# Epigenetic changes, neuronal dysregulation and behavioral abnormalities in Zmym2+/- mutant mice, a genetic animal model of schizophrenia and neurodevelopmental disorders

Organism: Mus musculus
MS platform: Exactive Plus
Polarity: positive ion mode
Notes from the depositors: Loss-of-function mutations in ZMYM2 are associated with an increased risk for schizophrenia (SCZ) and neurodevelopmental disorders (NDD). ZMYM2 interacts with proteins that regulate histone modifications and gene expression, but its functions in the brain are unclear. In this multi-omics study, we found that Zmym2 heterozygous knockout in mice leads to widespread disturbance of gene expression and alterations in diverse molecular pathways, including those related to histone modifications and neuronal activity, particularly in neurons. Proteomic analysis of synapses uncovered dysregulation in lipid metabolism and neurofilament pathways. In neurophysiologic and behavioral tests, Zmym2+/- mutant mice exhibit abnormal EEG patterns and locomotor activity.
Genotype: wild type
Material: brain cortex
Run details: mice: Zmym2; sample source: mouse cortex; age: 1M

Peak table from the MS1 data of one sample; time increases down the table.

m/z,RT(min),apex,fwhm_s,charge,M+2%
884.613,9.43,7.6e5,3,1,-
638.608,9.43,6.6e5,3,1,-
788.693,9.43,4.6e5,2,-,-
498.416,9.43,2.0e5,9,-,-
475.415,9.43,1.7e5,11,-,-
952.601,9.43,1.5e5,2,-,-
890.630,9.43,1.4e5,3,-,-
906.595,9.43,1.3e5,3,-,-
354.337,9.43,1.1e5,44,-,-
566.551,9.43,9.8e4,5,-,-
256.264,9.43,9.4e4,296,-,-
834.710,9.43,9.1e4,3,-,-
602.588,9.43,2.0e5,4,1,-
736.576,9.43,1.6e5,10,-,-
442.389,9.43,1.2e5,163,-,-
578.587,9.43,1.1e5,3,-,-
834.650,9.43,1.1e5,4,-,-
828.585,9.43,9.2e4,3,-,-
369.336,9.43,7.7e4,3,-,-
621.601,9.44,4.9e5,5,-,-
901.603,9.44,1.6e5,4,-,-
956.635,9.44,1.5e5,3,-,-
456.405,9.44,1.1e5,22,-,-
366.300,9.44,8.1e4,5,-,-
668.561,9.44,1.7e5,3,-,-
812.544,9.44,1.2e5,7,-,-
702.594,9.44,1.1e5,3,-,-
540.426,9.44,1.1e5,21,-,-
379.321,9.44,1.0e5,22,-,-
640.515,9.44,9.6e4,18,-,-
512.395,9.44,7.4e4,4,-,-
288.298,9.44,7.1e4,3,-,-
833.649,9.45,2.0e5,4,-,-
376.342,9.45,1.1e5,37,-,-
695.499,9.45,7.3e4,2,-,-
634.577,9.45,9.2e4,3,-,-
359.316,9.46,2.4e5,62,-,-
833.611,9.46,1.7e5,2,-,-
769.591,9.46,1.2e5,4,-,-
833.145,9.46,1.2e5,3,-,-
305.288,9.46,1.0e5,2,-,-
395.316,9.46,8.7e4,1,-,-
727.597,9.46,7.5e4,2,-,-
600.556,9.46,1.4e5,6,-,-
728.603,9.46,9.8e4,5,-,-
343.295,9.46,7.0e4,4,-,-
670.577,9.46,9.4e4,3,-,-
774.253,9.46,8.3e4,3,-,-
369.352,9.46,7.6e4,8,-,-
773.653,9.47,3.8e5,3,1,-
596.597,9.47,1.7e5,3,1,-
768.588,9.47,1.7e5,3,-,-
430.353,9.47,1.3e5,2,-,-
284.295,9.47,1.1e5,19,-,-
361.327,9.47,9.2e4,6,-,-
416.337,9.47,8.3e4,9,-,-
707.501,9.47,7.5e4,3,-,-
402.322,9.47,7.3e4,4,-,-
916.646,9.47,7.0e4,2,-,-
857.718,9.47,7.1e5,3,1,19
910.629,9.47,2.7e5,4,-,-
664.623,9.47,2.2e5,4,1,-
624.520,9.47,1.0e5,4,-,-
832.643,9.47,9.7e4,2,-,-
864.625,9.48,7.0e5,2,1,20
726.541,9.48,3.4e5,3,1,-
742.575,9.48,2.2e5,4,1,-
799.639,9.48,1.1e5,3,-,-
758.649,9.48,9.5e4,3,-,-
654.595,9.48,9.0e4,3,-,-
601.560,9.48,7.8e4,3,-,-
552.428,9.48,7.4e4,4,-,-
888.647,9.48,2.5e5,4,1,-
266.173,9.48,1.1e5,7,-,-
562.520,9.49,4.1e5,14,-,-
911.632,9.49,2.0e5,3,-,-
825.615,9.49,1.2e5,4,-,-
902.570,9.49,1.2e5,3,-,-
864.267,9.49,1.0e5,2,-,-
914.663,9.49,9.8e4,3,-,-
978.615,9.49,9.0e4,3,-,-
377.268,9.49,8.8e4,1,-,-
819.652,9.49,1.7e5,3,-,-
316.053,9.50,8.8e4,6,-,-
794.649,9.50,7.6e4,3,-,-
485.403,9.50,7.3e4,3,-,-
603.534,9.50,1.7e5,6,-,-
288.922,9.50,9.3e4,9,-,-
300.290,9.50,7.5e4,4,-,-
554.479,9.51,1.1e5,19,-,-
756.634,9.51,1.0e5,11,-,-
844.583,9.51,8.1e4,1,-,-
649.516,9.51,7.9e4,3,-,-
232.928,9.51,7.3e4,3,-,-
433.331,9.51,7.3e4,3,-,-
361.274,9.51,3.7e5,3,1,-
718.635,9.51,1.7e5,3,-,-
386.326,9.51,1.2e5,60,-,-
696.541,9.51,8.5e4,2,-,-
982.878,9.51,7.9e4,2,-,-
644.561,9.52,1.9e5,5,-,-
602.588,9.52,1.7e5,3,1,-
674.556,9.52,1.1e5,6,-,-
654.494,9.52,7.8e4,2,-,-
682.525,9.52,7.2e4,2,-,-
352.321,9.52,4.5e5,301,-,-
744.651,9.52,3.4e5,3,1,-
627.535,9.52,2.4e5,5,1,-
729.497,9.52,2.0e5,3,-,-
934.602,9.52,1.7e5,3,1,-
642.581,9.52,1.4e5,4,1,-
220.935,9.52,1.3e5,9,-,-
366.300,9.52,1.1e5,10,-,-
350.892,9.52,9.6e4,9,-,-
269.226,9.52,8.4e4,2,-,-
495.404,9.52,8.3e4,7,-,-
395.316,9.52,7.3e4,7,-,-
799.668,9.53,2.7e5,4,-,-
287.237,9.53,1.7e5,2,-,-
872.628,9.53,1.2e5,3,1,-
843.593,9.53,1.2e5,5,-,-
596.489,9.53,1.1e5,29,-,-
350.305,9.53,9.8e4,17,-,-
797.484,9.53,8.6e4,2,-,-
760.629,9.53,8.2e4,3,-,-
292.956,9.53,7.4e4,7,-,-
244.191,9.53,2.8e5,298,-,-
912.620,9.53,1.4e5,4,1,-
765.584,9.53,1.2e5,3,-,-
690.602,9.53,1.1e5,4,-,-
350.342,9.53,1.1e5,2,-,-
928.585,9.54,4.7e5,3,1,-
776.663,9.54,1.9e5,2,-,-
583.566,9.54,1.2e5,3,-,-
719.638,9.54,9.2e4,3,-,-
689.200,9.54,8.0e4,2,-,-
394.329,9.54,7.8e4,5,-,-
996.574,9.54,9.0e4,3,-,-
512.395,9.54,7.6e4,2,-,-
865.653,9.54,7.6e5,6,-,-
702.602,9.54,7.3e4,2,-,-
640.624,9.55,5.5e5,4,-,-
687.201,9.55,3.7e5,4,1,-
629.552,9.55,9.1e4,5,-,-
623.617,9.55,8.0e4,3,-,-
305.288,9.55,7.7e4,5,-,-
886.629,9.55,1.6e5,4,1,-
568.458,9.55,1.1e5,89,-,-
775.542,9.55,1.1e5,4,-,-
815.709,9.56,5.1e5,3,1,-
833.716,9.56,1.9e5,2,1,-
693.543,9.56,8.1e4,5,-,-
593.598,9.56,5.5e5,4,1,-
668.593,9.56,4.5e5,3,1,11
628.602,9.56,4.1e5,3,1,-
641.627,9.56,2.9e5,4,1,-
622.613,9.56,1.8e5,3,-,-
526.447,9.56,1.3e5,45,-,-
898.479,9.56,9.2e4,4,-,-
612.520,9.56,8.1e4,5,-,-
604.603,9.57,1.6e5,4,1,-
382.331,9.57,1.5e5,13,-,-
357.300,9.57,9.5e4,37,-,-
785.593,9.57,9.0e4,4,2,-
640.551,9.57,7.7e4,9,-,-
620.561,9.57,1.0e5,3,-,-
377.268,9.57,7.5e4,5,-,-
330.300,9.57,7.3e4,3,-,-
608.598,9.58,3.8e5,3,1,-
814.527,9.58,3.2e5,5,1,20
558.509,9.58,2.9e5,7,1,-
868.610,9.58,2.3e5,5,1,-
832.598,9.58,2.1e5,2,-,-
768.521,9.58,2.1e5,4,1,-
748.585,9.58,1.9e5,3,1,-
638.608,9.58,1.5e5,2,-,-
590.587,9.58,1.3e5,3,-,-
393.336,9.58,9.5e4,15,-,-
353.305,9.58,8.1e4,5,-,-
728.603,9.58,7.6e4,5,-,-
363.253,9.58,5.5e5,301,-,-
832.581,9.58,2.1e5,5,-,-
836.508,9.58,2.0e5,4,1,-
558.545,9.58,1.1e5,3,-,-
556.421,9.58,1.0e5,9,-,-
340.358,9.58,9.6e4,236,-,-
351.289,9.58,9.4e4,7,-,-
542.406,9.58,8.3e4,2,-,-
812.614,9.59,7.2e5,4,1,-
336.326,9.59,3.9e5,298,-,-
383.316,9.59,1.5e5,8,-,-
368.316,9.59,1.4e5,299,-,-
750.050,9.59,1.2e5,4,2,-
430.888,9.59,1.2e5,25,-,-
280.103,9.59,1.1e5,14,-,-
385.331,9.59,1.1e5,7,-,-
484.436,9.59,9.0e4,20,-,-
630.618,9.59,5.8e5,3,-,-
868.735,9.59,2.8e5,3,-,-
790.102,9.59,2.4e5,3,-,-
799.604,9.59,1.8e5,4,-,-
453.370,9.59,1.6e5,41,-,-
820.597,9.59,1.6e5,8,-,-
589.555,9.59,1.6e5,4,-,-
388.342,9.59,1.3e5,73,-,-
542.442,9.59,1.3e5,20,-,-
327.289,9.59,1.2e5,13,-,-
523.509,9.59,1.2e5,4,-,-
472.400,9.59,1.1e5,22,-,-
844.734,9.59,9.8e4,1,-,-
302.269,9.59,9.1e4,13,-,-
469.389,9.59,9.1e4,6,-,-
830.157,9.59,9.1e4,2,2,-
327.253,9.59,7.2e4,5,-,-
828.648,9.60,3.2e5,4,1,39
819.539,9.60,2.0e5,3,-,-
795.681,9.60,1.5e5,3,-,-
825.556,9.60,1.4e5,3,-,-
439.378,9.60,1.3e5,14,-,-
421.336,9.60,1.2e5,298,-,-
299.258,9.60,1.2e5,8,-,-
537.524,9.60,1.1e5,3,-,-
909.786,9.60,1.0e5,3,-,-
626.499,9.60,1.0e5,18,-,-
682.561,9.60,9.4e4,4,-,-
870.739,9.60,7.4e4,2,-,-
629.553,9.60,7.3e4,2,-,-
819.694,9.60,3.9e5,3,-,-
894.633,9.60,3.9e5,3,1,22
815.110,9.60,2.9e5,3,1,-
540.535,9.60,1.8e5,3,1,-
531.408,9.60,1.6e5,39,-,-
799.565,9.60,1.5e5,3,-,-
400.342,9.60,1.4e5,22,-,-
397.331,9.60,1.4e5,70,-,-
528.462,9.60,9.6e4,8,-,-
444.368,9.60,9.5e4,13,-,-
355.321,9.60,9.5e4,22,-,-
409.331,9.60,9.1e4,5,-,-
624.520,9.60,8.1e4,16,-,-
679.430,9.61,4.5e5,4,1,-
555.535,9.61,2.7e5,3,1,-
666.639,9.61,1.8e5,3,1,-
310.310,9.61,1.6e5,295,-,-
425.363,9.61,1.5e5,13,-,-
775.560,9.61,1.5e5,2,-,-
411.347,9.61,1.5e5,11,-,-
831.655,9.61,1.4e5,2,-,-
227.184,9.61,1.4e5,8,-,-
458.384,9.61,1.3e5,17,-,-
355.284,9.61,1.1e5,20,-,-
568.494,9.61,9.3e4,18,-,-
399.310,9.61,7.5e4,3,-,-
648.629,9.61,6.0e5,3,1,12
631.621,9.61,2.9e5,3,-,-
869.736,9.61,2.2e5,3,-,-
824.555,9.61,1.9e5,5,-,-
689.590,9.61,1.3e5,5,-,-
586.577,9.61,8.9e4,4,-,-
343.295,9.61,8.7e4,14,-,-
444.405,9.61,7.5e4,6,-,-
397.367,9.61,7.1e4,2,-,-
348.311,9.61,7.0e4,36,-,-
818.536,9.62,4.3e5,3,-,-
820.697,9.62,2.2e5,3,-,-
898.628,9.62,1.9e5,3,-,-
470.384,9.62,1.8e5,4,-,-
886.523,9.62,1.6e5,3,-,-
528.426,9.62,1.5e5,7,-,-
864.542,9.62,1.5e5,3,1,-
413.326,9.62,1.0e5,19,-,-
900.649,9.62,9.7e4,3,-,-
702.603,9.62,9.0e4,2,-,-
495.404,9.62,8.5e4,9,-,-
654.530,9.62,8.3e4,11,-,-
710.557,9.62,8.3e4,5,-,-
481.388,9.62,8.0e4,7,-,-
962.621,9.62,7.8e4,2,-,-
596.453,9.62,7.6e4,2,-,-
848.636,9.62,5.5e5,3,1,16
228.196,9.62,3.8e5,271,-,-
634.613,9.62,3.1e5,4,-,-
845.718,9.62,3.1e5,3,1,-
800.065,9.62,2.1e5,3,2,-
829.693,9.62,1.8e5,3,-,-
833.584,9.62,1.7e5,4,-,-
364.256,9.62,1.6e5,297,-,-
500.395,9.62,1.4e5,7,-,-
570.473,9.62,1.3e5,9,-,-
514.410,9.62,1.3e5,18,-,-
598.468,9.62,1.1e5,9,-,-
948.494,9.62,1.1e5,3,-,-
470.421,9.62,1.1e5,9,-,-
816.607,9.62,1.0e5,1,2,-
427.342,9.62,1.0e5,16,-,-
874.674,9.62,1.0e5,5,-,-
577.517,9.62,8.8e4,6,-,-
820.547,9.62,8.4e4,3,-,-
581.541,9.62,1.2e5,4,-,-
416.337,9.62,1.1e5,6,-,-
853.638,9.62,1.1e5,5,-,-
441.357,9.62,8.3e4,6,-,-
302.305,9.62,7.8e4,3,-,-
514.447,9.63,8.6e4,18,-,-
483.404,9.63,8.5e4,2,-,-
654.494,9.63,7.8e4,7,-,-
512.395,9.63,7.1e4,12,-,-
484.399,9.63,1.8e5,33,-,-
652.623,9.63,1.7e5,3,1,-
899.631,9.63,1.4e5,2,-,-
402.358,9.64,8.9e4,16,-,-
330.300,9.64,8.1e4,17,-,-
297.243,9.64,7.3e4,4,-,-
852.633,9.64,1.8e5,4,-,-
635.616,9.64,1.6e5,3,-,-
793.615,9.65,3.4e5,4,1,-
798.637,9.65,2.5e5,3,1,-
888.645,9.65,2.4e5,3,1,-
551.425,9.65,1.6e5,16,-,-
447.346,9.65,9.0e4,23,-,-
500.431,9.65,8.6e4,8,-,-
610.505,9.65,7.1e4,12,-,-
801.656,9.65,2.9e5,3,-,-
826.571,9.65,1.7e5,3,1,-
414.358,9.65,1.3e5,295,-,-
841.693,9.65,8.7e4,3,-,-
363.289,9.65,7.5e4,3,-,-
439.354,9.65,7.1e4,9,-,-
804.652,9.66,5.6e5,3,1,-
778.572,9.66,5.5e5,5,1,-
678.603,9.66,5.1e5,3,1,15
846.599,9.66,1.4e5,3,-,-
800.553,9.66,1.1e5,3,-,-
862.524,9.66,7.2e4,5,-,-
340.348,9.66,1.3e5,299,-,-
794.537,9.66,7.7e4,3,-,-
822.682,9.66,1.3e5,2,-,-
840.540,9.66,9.4e4,3,1,-
251.047,9.66,8.0e4,282,-,-
862.674,9.67,4.7e5,3,1,14
840.691,9.67,2.5e5,3,-,-
655.598,9.67,1.0e5,5,-,-
314.277,9.67,1.4e5,10,-,-
597.545,9.67,1.3e5,2,-,-
636.504,9.67,9.8e4,3,-,-
635.502,9.69,2.1e5,4,-,-
413.312,9.69,1.2e5,4,2,-
351.290,9.69,7.1e4,237,-,-
313.274,9.69,7.1e5,10,-,-
427.801,9.69,1.4e5,5,-,-
892.650,9.69,1.1e5,3,1,-
450.157,9.69,8.5e4,8,-,-
497.493,9.69,7.5e4,3,-,-
240.268,9.70,1.2e5,3,-,-
601.517,9.70,7.0e5,3,1,-
610.577,9.70,3.9e5,3,1,-
596.562,9.70,3.4e5,4,1,-
563.541,9.70,1.5e5,3,-,-
906.618,9.70,1.0e5,5,-,-
903.655,9.70,9.0e4,3,-,-
924.609,9.70,8.3e4,6,-,-
612.593,9.71,3.9e5,4,1,-
598.577,9.71,1.9e5,3,1,-
660.592,9.71,1.4e5,4,-,-
858.680,9.71,1.1e5,4,1,-
394.329,9.71,8.2e4,11,-,-
920.644,9.71,7.7e4,3,-,-
603.533,9.72,6.5e5,4,1,10
581.551,9.72,5.5e5,4,1,12
651.533,9.72,3.0e5,3,1,-
646.577,9.72,3.0e5,3,1,-
923.608,9.72,1.7e5,5,-,-
564.544,9.72,9.7e4,4,-,-
389.305,9.72,8.8e4,3,-,-
998.290,9.72,7.1e4,2,1,65
844.607,9.72,4.0e5,6,1,-
426.319,9.72,3.5e5,4,2,-
624.237,9.72,1.9e5,3,1,36
897.637,9.72,1.5e5,3,-,-
878.636,9.72,1.2e5,3,1,-
681.544,9.72,9.1e4,3,-,-
656.596,9.73,1.0e5,3,-,-
843.739,9.73,8.7e4,2,-,-
272.259,9.73,7.0e4,271,-,-
653.548,9.73,1.1e5,3,-,-
675.533,9.75,4.6e5,3,1,-
449.154,9.75,2.8e5,9,-,-
684.593,9.75,2.1e5,3,1,-
577.481,9.75,1.2e5,6,1,-
816.690,9.76,7.1e5,5,1,13
360.324,9.76,5.4e5,10,-,-
670.577,9.76,4.1e5,3,1,-
800.617,9.76,3.7e5,5,-,-
780.669,9.76,2.5e5,3,1,-
828.587,9.76,1.2e5,4,1,-
553.460,9.76,1.1e5,7,-,-
385.274,9.76,9.5e4,3,-,-
744.590,9.76,2.8e5,5,1,-
978.570,9.77,1.4e5,4,3,-
801.621,9.77,1.7e5,5,-,-
